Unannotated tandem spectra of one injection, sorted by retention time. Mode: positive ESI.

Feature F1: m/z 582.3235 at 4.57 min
(582.3208,100)
(177.1092,5)
(580.3229,4)
(144.0752,4)

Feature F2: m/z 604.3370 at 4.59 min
(604.3352,100)
(601.3236,3)
(601.2590,2)
(262.9228,1)

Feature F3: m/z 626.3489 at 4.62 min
(623.0307,100)
(626.3471,67)
(624.0334,29)
(541.0076,11)
(622.0258,5)
(477.9873,4)
(393.9694,4)
(456.9874,3)
(478.9912,3)
(559.0182,3)
(476.9941,2)
(542.0096,2)
(540.0032,2)
(455.9910,2)

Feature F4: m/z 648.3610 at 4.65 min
(648.3625,100)
(144.0775,4)
(645.3318,3)
(135.0024,3)
(89.0598,2)

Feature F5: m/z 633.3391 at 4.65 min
(633.3387,100)
(177.1118,15)
(604.3324,6)
(133.0849,5)
(622.0269,5)
(291.1418,5)

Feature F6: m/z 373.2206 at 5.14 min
(373.2182,100)
(229.9220,5)
(280.9819,5)
(312.9264,5)
(255.9819,5)
(353.9338,5)

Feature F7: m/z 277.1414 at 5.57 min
(201.0459,100)
(219.0569,30)
(173.0514,17)
(202.0502,14)
(84.9593,8)
(129.0695,7)
(277.1423,6)
(220.0631,5)
(133.1015,5)
(194.8586,5)

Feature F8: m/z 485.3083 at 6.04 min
(485.3084,100)
(483.2965,16)
(157.0670,6)
(220.9344,5)
(80.9463,5)

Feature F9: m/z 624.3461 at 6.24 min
(622.0285,100)
(540.0051,11)
(558.0151,4)
(477.9903,4)
(455.9872,2)
(393.9698,2)

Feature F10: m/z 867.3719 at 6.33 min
(453.1667,100)
(454.1695,24)
(455.1694,13)
(437.1944,7)
(438.1957,2)

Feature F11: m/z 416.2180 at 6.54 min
(119.0855,100)
(135.0792,17)
(120.0888,14)
(107.0869,10)
(91.0527,4)
(108.0863,3)
(140.0418,2)
(133.0624,2)

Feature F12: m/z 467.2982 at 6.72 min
(467.2974,100)
(465.2843,12)

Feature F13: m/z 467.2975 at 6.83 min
(467.2985,100)
(465.2802,15)
(276.1357,2)
(80.9486,2)
(194.9389,2)

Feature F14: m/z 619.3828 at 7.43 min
(540.0074,100)
(477.9901,39)
(558.0190,31)
(475.9921,24)
(393.9711,23)
(455.9883,16)
(413.9771,14)
(415.9739,14)
(541.0056,11)
(331.9554,10)
(351.9582,7)
(373.9619,7)
(395.9696,6)
(439.3235,6)
(289.9441,6)
(457.9832,6)
(353.9552,5)
(269.9388,4)

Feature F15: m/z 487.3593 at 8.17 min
(487.3584,100)
(375.1724,85)
(319.1093,65)
(263.0455,35)
(376.1747,21)
(320.1131,15)
(431.2331,7)
(147.1159,5)
(128.9532,5)
(264.0527,5)
(485.3282,3)
(431.3632,3)
(80.9515,3)

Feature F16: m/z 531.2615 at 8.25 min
(531.2587,100)
(361.2306,9)
(375.1758,4)
(529.3430,4)
(295.2004,3)

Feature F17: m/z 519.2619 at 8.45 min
(519.2593,100)
(363.1705,13)
(517.3672,6)

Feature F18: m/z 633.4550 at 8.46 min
(633.4550,100)
(519.2619,16)
(302.2233,5)
(520.2682,4)
(567.2645,4)

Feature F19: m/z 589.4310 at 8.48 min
(589.4277,100)
(587.5495,38)
(520.2633,5)
(519.2656,4)
(80.9461,3)

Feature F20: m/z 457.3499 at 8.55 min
(457.3512,100)
(343.2216,22)
(345.2369,5)

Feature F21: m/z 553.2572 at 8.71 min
(553.2554,100)
(550.6292,83)
(551.6310,41)
(419.1811,5)
(298.3477,4)
(420.1842,3)

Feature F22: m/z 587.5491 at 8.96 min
(587.5484,100)

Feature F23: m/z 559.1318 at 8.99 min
(559.1306,100)
(223.0617,2)

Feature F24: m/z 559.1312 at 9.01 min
(559.1289,100)
(301.2143,9)
(557.4282,7)
(80.9468,6)

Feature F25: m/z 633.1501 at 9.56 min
(633.1500,100)
(357.0666,5)
(355.0689,3)
(356.0703,2)
(223.0637,2)
(373.0963,2)
(301.0614,2)
(285.0052,2)
(287.0138,1)
(267.0014,1)
(358.0670,1)
(299.0600,1)
(226.0401,1)
(224.0655,1)
(300.0652,1)
(184.8884,1)
(431.0788,1)
(225.0462,1)

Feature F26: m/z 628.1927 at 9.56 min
(355.0693,100)
(285.0083,40)
(356.0712,39)
(223.0636,36)
(299.0620,30)
(281.0503,21)
(357.0684,18)
(371.1008,17)
(266.9981,17)
(359.0279,16)
(225.0424,15)
(224.0639,11)
(429.0882,10)
(300.0651,9)
(341.0158,8)
(286.0101,7)
(360.0312,6)
(207.0329,6)

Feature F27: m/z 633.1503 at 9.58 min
(633.1494,100)
(285.0125,4)
(357.0640,3)
(361.0295,3)
(225.0478,2)
(631.4856,2)
(355.0724,2)
(631.4339,2)
(287.0175,1)
(165.0498,1)
(299.0658,1)

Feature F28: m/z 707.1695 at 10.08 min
(707.1680,100)
(357.0687,5)
(355.0697,4)
(223.0620,3)
(301.0578,3)
(356.0703,2)
(358.0654,2)
(371.1006,1)
(359.0275,1)
(224.0664,1)
(361.0247,1)
(285.0114,1)
(225.0667,1)
(341.0231,1)
(299.0621,1)
(343.0143,1)
(431.0839,1)
(300.0628,1)

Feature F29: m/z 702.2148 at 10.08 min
(355.0717,100)
(359.0283,52)
(356.0706,42)
(299.0615,38)
(223.0639,37)
(429.0901,36)
(371.1021,32)
(341.0180,28)
(285.0093,24)
(357.0678,21)
(225.0459,17)
(360.0258,17)
(281.0496,17)
(267.0003,15)
(297.0775,15)
(300.0617,15)
(430.0876,14)
(224.0634,13)

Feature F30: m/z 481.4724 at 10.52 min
(282.2800,100)
(226.2165,94)
(283.2820,34)
(299.3031,15)
(227.2186,14)
(281.2957,12)
(243.2452,12)
(225.2314,10)
(254.2485,9)
(310.3095,6)
(181.0842,6)
(300.3056,6)
(244.2466,4)
(481.4749,4)
(228.2258,4)
(184.8852,4)
(242.8519,3)

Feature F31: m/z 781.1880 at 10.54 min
(781.1873,100)
(357.0670,10)
(355.0675,8)
(299.0610,5)
(356.0715,5)
(373.0991,3)
(223.0627,3)
(371.0996,3)
(372.0989,3)
(358.0697,2)
(281.0488,2)
(266.9995,2)
(361.0248,2)
(287.0068,2)
(283.0479,2)
(301.0624,2)
(431.0833,2)
(429.0848,2)

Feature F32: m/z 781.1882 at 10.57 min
(781.1875,100)
(355.0687,10)
(357.0695,9)
(356.0690,6)
(223.0638,4)
(299.0634,3)
(285.0060,3)
(373.1016,3)
(300.0666,3)
(360.0273,2)
(225.0579,2)
(284.8171,2)
(301.0605,2)
(429.0864,2)
(359.0267,2)
(361.0294,2)
(281.0526,2)
(224.0614,2)

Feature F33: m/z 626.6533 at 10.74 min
(623.0317,100)
(624.0358,73)
(541.0084,26)
(625.0326,11)
(190.9010,7)
(181.0826,7)
(560.0239,6)
(478.9950,6)
(622.0305,5)
(416.9692,5)
(477.9915,4)
(393.9728,4)
(197.0815,4)
(355.0680,4)
(479.9884,4)
(456.9940,3)
(331.9519,3)
(80.9482,3)

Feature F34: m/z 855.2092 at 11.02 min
(855.2081,100)
(355.0692,32)
(356.0703,20)
(357.0680,18)
(223.0637,11)
(360.0325,11)
(371.1014,8)
(359.0285,8)
(299.0627,8)
(373.0960,8)
(285.0108,7)
(358.0680,7)
(429.0886,7)
(431.0862,6)
(361.0318,5)
(372.1017,4)
(301.0577,4)
(430.0877,4)

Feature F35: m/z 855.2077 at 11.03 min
(855.2065,100)
(355.0692,30)
(356.0699,26)
(357.0682,20)
(431.0869,11)
(359.0294,10)
(223.0631,9)
(299.0616,9)
(371.0994,9)
(373.0988,8)
(300.0646,7)
(429.0870,6)
(361.0243,6)
(301.0590,6)
(341.0189,6)
(282.0513,6)
(360.0291,5)
(285.0094,5)

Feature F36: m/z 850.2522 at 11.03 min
(355.0695,100)
(371.1012,33)
(299.0614,26)
(223.0636,23)
(359.0308,22)
(356.0689,21)
(429.0915,21)
(341.0212,17)
(357.0681,16)
(372.1021,15)
(281.0509,13)
(285.0089,12)
(445.1202,8)
(373.0933,8)
(297.0821,8)
(415.0352,8)
(430.0906,7)
(239.0952,6)

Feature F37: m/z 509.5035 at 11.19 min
(254.2473,100)
(282.2800,96)
(310.3114,35)
(226.2159,28)
(271.2738,16)
(507.3268,13)
(253.2631,13)
(283.2810,12)
(255.2485,11)
(281.2980,11)
(299.3062,10)
(327.3333,7)
(243.2424,7)
(311.3140,6)
(227.2176,5)
(223.0921,5)
(300.3101,5)
(123.0412,4)

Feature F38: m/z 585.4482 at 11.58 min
(585.4505,100)
(237.1100,7)
(209.0798,6)
(223.0895,6)
(137.0596,6)
(80.9491,5)
(295.1435,5)
(123.0423,5)
(583.4776,5)
(529.3857,4)
(184.8880,4)
(583.4259,4)
(211.0985,4)
(181.0826,4)
(175.0293,4)
(583.3516,3)
(311.1474,3)
(193.0826,3)

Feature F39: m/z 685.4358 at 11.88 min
(685.4360,100)
(685.5743,1)

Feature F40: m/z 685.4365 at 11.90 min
(685.4366,100)

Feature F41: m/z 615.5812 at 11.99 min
(559.5184,100)
(615.5790,100)
(560.5214,30)
(613.5497,9)
(561.5285,6)
(197.0769,4)
(193.0826,4)
(216.9208,3)
(137.0533,3)
(323.1493,3)
(329.1546,3)
(80.9471,2)
(309.1693,2)
(253.1396,2)
(613.5004,2)
(311.1565,2)
(217.1045,2)
(267.1194,2)

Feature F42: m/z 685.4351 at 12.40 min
(685.4359,100)
(123.0406,11)
(226.9569,11)
(683.4378,9)
(181.0824,8)
(297.1304,6)
(158.9662,6)
(683.3677,5)
(216.9205,5)
(251.1262,5)
(311.1476,4)
(195.0984,4)
(193.0787,4)
(249.1166,4)
(361.1978,4)

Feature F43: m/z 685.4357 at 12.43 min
(685.4379,100)
(683.4376,9)
(211.0934,9)
(158.9635,9)
(237.1139,6)
(335.1838,6)
(209.0762,5)
(197.0806,5)
(683.3649,5)
(255.1187,5)
(226.9512,5)
(683.6310,5)
(221.1143,4)
(223.1196,4)
(216.9285,4)
(383.1750,4)

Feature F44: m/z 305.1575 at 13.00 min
(305.1570,100)
(303.1404,17)

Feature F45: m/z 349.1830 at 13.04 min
(349.1828,100)
(347.1676,19)
(80.9474,8)
(291.1212,6)
(347.1334,5)
(82.9465,5)
(181.0939,5)
(191.0692,4)
(293.1370,4)
(347.2745,4)

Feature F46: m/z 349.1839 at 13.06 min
(349.1822,100)
(347.1695,15)
(293.1389,6)
(235.0932,4)

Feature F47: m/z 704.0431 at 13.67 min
(644.0123,100)
(645.0113,18)
(622.0348,6)
(646.0181,4)
(602.0072,4)

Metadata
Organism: Homo sapiens
Instrument: maXis
Preparation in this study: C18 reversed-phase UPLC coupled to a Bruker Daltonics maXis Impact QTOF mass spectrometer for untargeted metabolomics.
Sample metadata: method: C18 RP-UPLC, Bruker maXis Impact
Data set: ONR Fecal match - ONR Plasma match
Tags: human feces, human plasma
MassIVE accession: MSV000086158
